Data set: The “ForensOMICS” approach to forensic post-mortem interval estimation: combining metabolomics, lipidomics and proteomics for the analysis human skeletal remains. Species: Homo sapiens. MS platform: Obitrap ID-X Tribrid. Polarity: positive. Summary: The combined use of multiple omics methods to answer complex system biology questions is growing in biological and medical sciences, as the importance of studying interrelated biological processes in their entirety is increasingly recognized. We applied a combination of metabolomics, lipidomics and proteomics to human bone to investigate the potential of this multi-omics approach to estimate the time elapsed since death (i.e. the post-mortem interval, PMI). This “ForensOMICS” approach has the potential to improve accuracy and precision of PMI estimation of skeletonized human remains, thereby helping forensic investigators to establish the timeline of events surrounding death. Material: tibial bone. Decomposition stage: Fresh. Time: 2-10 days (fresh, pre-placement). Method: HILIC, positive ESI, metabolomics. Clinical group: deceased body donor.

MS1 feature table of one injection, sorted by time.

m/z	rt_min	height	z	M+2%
257.1122	5.02	1.1e5	-	-
901.6224	5.02	1.1e5	2	-
964.7105	5.02	1.1e5	1	-
843.5802	5.02	1.1e5	2	-
477.3086	5.02	1.1e5	-	-
744.5808	5.02	9.9e4	1	-
482.3227	5.02	9.7e4	-	-
552.4814	5.02	9.5e4	-	-
305.1558	5.02	9.0e4	-	-
297.1545	5.02	7.9e4	-	-
349.1823	5.02	7.7e4	-	-
480.4244	5.02	7.6e4	-	-
924.1368	5.02	7.4e4	-	-
556.4397	5.02	7.3e4	-	-
355.2079	5.02	7.2e4	-	-
636.7780	5.02	7.2e4	3	-
708.5091	5.02	7.0e4	1	-
436.3986	5.02	6.8e4	-	-
822.5700	5.02	6.8e4	-	-
328.2317	5.02	6.7e4	-	-
945.6481	5.02	6.5e4	-	-
143.1173	5.02	6.5e4	-	-
496.4196	5.02	6.3e4	-	-
863.5344	5.02	6.1e4	-	-
936.5644	5.02	5.7e4	-	-
804.4865	5.02	5.7e4	-	-
393.2090	5.02	5.7e4	-	-
848.5124	5.02	5.4e4	-	-
245.1850	5.02	5.2e4	-	-
761.4640	5.02	5.0e4	-	-
385.1712	5.02	5.0e4	-	-
644.4561	5.02	5.0e4	-	-
584.4713	5.02	4.9e4	-	-
554.3920	5.02	4.8e4	-	-
400.2180	5.02	4.6e4	-	-
401.7628	5.02	4.6e4	-	-
798.4988	5.02	4.5e4	-	-
967.6616	5.02	4.5e4	2	-
284.2058	5.02	4.4e4	-	-
885.5473	5.02	4.3e4	2	-
950.7232	5.02	4.3e4	-	-
483.4071	5.02	4.2e4	-	-
595.5865	5.02	4.1e4	-	-
687.4300	5.03	2.0e5	-	-
173.4617	5.03	1.7e5	-	-
552.3498	5.03	1.6e5	-	-
533.7161	5.03	1.6e5	-	-
592.7520	5.03	1.4e5	-	-
577.3646	5.03	1.4e5	1	-
640.5337	5.03	1.1e5	-	-
427.2288	5.03	8.7e4	-	-
666.4201	5.03	7.0e4	-	-
880.6116	5.03	7.0e4	-	-
319.1362	5.03	5.9e4	-	-
612.7589	5.03	5.8e4	-	-
537.5336	5.03	5.6e4	-	-
543.3380	5.03	5.1e4	-	-
328.1959	5.03	4.4e4	-	-
771.5510	5.03	4.2e4	-	-
375.3463	5.03	4.1e4	-	-
449.2109	5.07	5.1e4	-	-
478.1896	5.08	1.7e5	1	-
535.9000	5.10	2.8e5	-	-
643.4037	5.10	2.5e5	-	-
491.3727	5.10	2.2e5	2	-
508.6583	5.10	1.8e5	-	-
756.5315	5.10	1.6e5	-	-
514.2254	5.10	1.6e5	1	-
456.2077	5.10	1.2e5	-	-
175.0010	5.10	1.2e5	-	-
568.7324	5.10	1.1e5	-	-
533.3388	5.10	1.1e5	-	-
656.5282	5.10	1.0e5	-	-
688.4324	5.10	8.4e4	-	-
524.7069	5.10	7.9e4	-	-
509.4587	5.10	6.3e4	-	-
464.6325	5.10	5.8e4	-	-
479.6424	5.10	5.5e4	-	-
910.1224	5.10	5.5e4	-	-
640.7366	5.10	5.4e4	-	-
641.5369	5.10	5.3e4	-	-
137.4982	5.10	5.3e4	-	-
383.1920	5.10	5.0e4	-	-
160.0242	5.10	4.8e4	-	-
600.3814	5.10	4.5e4	-	-
600.4664	5.10	4.4e4	-	-
475.2174	5.10	4.4e4	-	-
445.7885	5.10	4.1e4	-	-
267.1438	5.10	4.0e4	-	-
273.0832	5.12	7.6e4	-	-
666.4659	5.12	4.5e4	-	-
341.1807	5.12	4.2e4	-	-
137.0402	5.13	3.0e5	-	-
181.0089	5.13	1.2e5	-	-
258.9520	5.13	7.2e4	-	-
317.0470	5.13	4.8e4	-	-
250.1037	5.14	1.0e5	-	-
137.0528	5.14	8.3e4	-	-
325.1494	5.14	4.3e4	-	-
137.0545	5.14	4.2e4	-	-
173.4585	5.16	1.3e5	-	-
272.0856	5.16	1.1e5	-	-
835.5832	5.18	2.4e5	-	-
173.4624	5.18	2.1e5	-	-
289.0458	5.18	1.6e5	-	-
113.7220	5.18	1.0e5	-	-
114.4100	5.18	8.8e4	-	-
423.2743	5.18	8.4e4	-	-
651.1192	5.18	8.3e4	3	-
602.9430	5.18	7.8e4	-	-
653.4124	5.18	6.3e4	-	-
291.0439	5.18	6.1e4	-	-
228.1213	5.18	5.8e4	-	-
192.1124	5.18	5.5e4	-	-
946.1499	5.18	5.2e4	-	-
716.4345	5.18	4.7e4	-	-
240.1514	5.18	4.5e4	-	-
152.0215	5.18	4.1e4	-	-
249.1061	5.19	2.3e5	-	-
235.9725	5.20	1.1e5	-	-
113.7233	5.21	7.3e4	-	-
173.4594	5.22	1.4e5	-	-
797.9968	5.22	1.2e5	-	-
114.0510	5.22	1.2e5	-	-
293.1210	5.22	1.2e5	-	-
638.9714	5.22	1.2e5	-	-
508.9927	5.22	9.7e4	-	-
271.1391	5.22	9.6e4	-	-
479.3084	5.22	9.3e4	-	-
569.0672	5.22	8.0e4	-	-
921.6881	5.22	7.5e4	-	-
523.6682	5.22	7.5e4	-	-
114.0745	5.22	7.4e4	-	-
582.3690	5.22	6.0e4	-	-
644.4075	5.22	5.6e4	-	-
558.9167	5.22	4.8e4	-	-
384.1982	5.22	4.3e4	-	-
204.1223	5.22	4.3e4	-	-
151.1435	5.23	2.0e5	-	-
174.1230	5.23	6.5e4	-	-
253.1285	5.23	5.4e4	-	-
612.4250	5.23	4.0e4	3	-
775.9837	5.26	1.0e5	-	-
372.2587	5.26	6.2e4	-	-
611.3860	5.26	6.0e4	-	-
902.6261	5.26	4.7e4	-	-
685.5634	5.26	4.7e4	-	-
274.2732	5.26	4.1e4	-	-
284.2058	5.26	4.0e4	-	-
464.2981	5.27	5.4e4	-	-
598.0838	5.28	6.4e4	-	-
625.7268	5.28	6.4e4	-	-
636.4441	5.28	6.2e4	-	-
289.0396	5.30	6.5e4	-	-
197.0914	5.30	4.4e4	-	-
844.5841	5.30	4.3e4	-	-
214.1179	5.31	1.5e5	-	-
226.0790	5.31	5.6e4	-	-
665.7948	5.31	4.6e4	-	-
236.0997	5.31	4.6e4	-	-
646.9685	5.31	4.1e4	-	-
600.3809	5.31	4.0e4	-	-
668.9812	5.31	4.0e4	-	-
118.0857	5.33	1.0e5	-	-
688.4332	5.34	4.8e4	-	-
708.5093	5.34	4.6e4	-	-
721.5045	5.35	8.2e4	1	-
173.4624	5.39	1.8e5	-	-
902.1245	5.39	1.1e5	-	-
508.4557	5.39	1.1e5	1	-
690.9945	5.39	9.6e4	-	-
553.0188	5.39	8.6e4	-	-
624.9556	5.39	8.1e4	-	-
611.0513	5.39	8.1e4	-	-
842.0229	5.39	8.0e4	-	-
554.3920	5.39	7.8e4	-	-
597.7497	5.39	7.1e4	-	-
907.5598	5.39	7.1e4	-	-
201.1339	5.39	6.4e4	-	-
609.3860	5.39	6.3e4	-	-
697.4389	5.39	5.7e4	-	-
597.0453	5.39	5.6e4	-	-
608.0970	5.39	5.4e4	-	-
469.8619	5.39	5.3e4	-	-
820.5101	5.39	5.3e4	-	-
337.1471	5.39	4.9e4	-	-
289.2363	5.39	4.6e4	-	-
128.0813	5.39	4.5e4	-	-
527.4340	5.39	4.5e4	-	-
550.9189	5.39	4.5e4	-	-
467.8016	5.39	4.3e4	-	-
104.0923	5.41	8.2e4	-	-
204.1335	5.41	7.4e4	-	-
828.5146	5.41	4.2e4	-	-
735.0206	5.42	4.7e4	-	-
556.4403	5.42	4.5e4	-	-
992.7427	5.43	2.3e5	-	-
731.4566	5.43	2.0e5	-	-
728.5866	5.43	1.7e5	-	-
775.4826	5.43	1.6e5	-	-
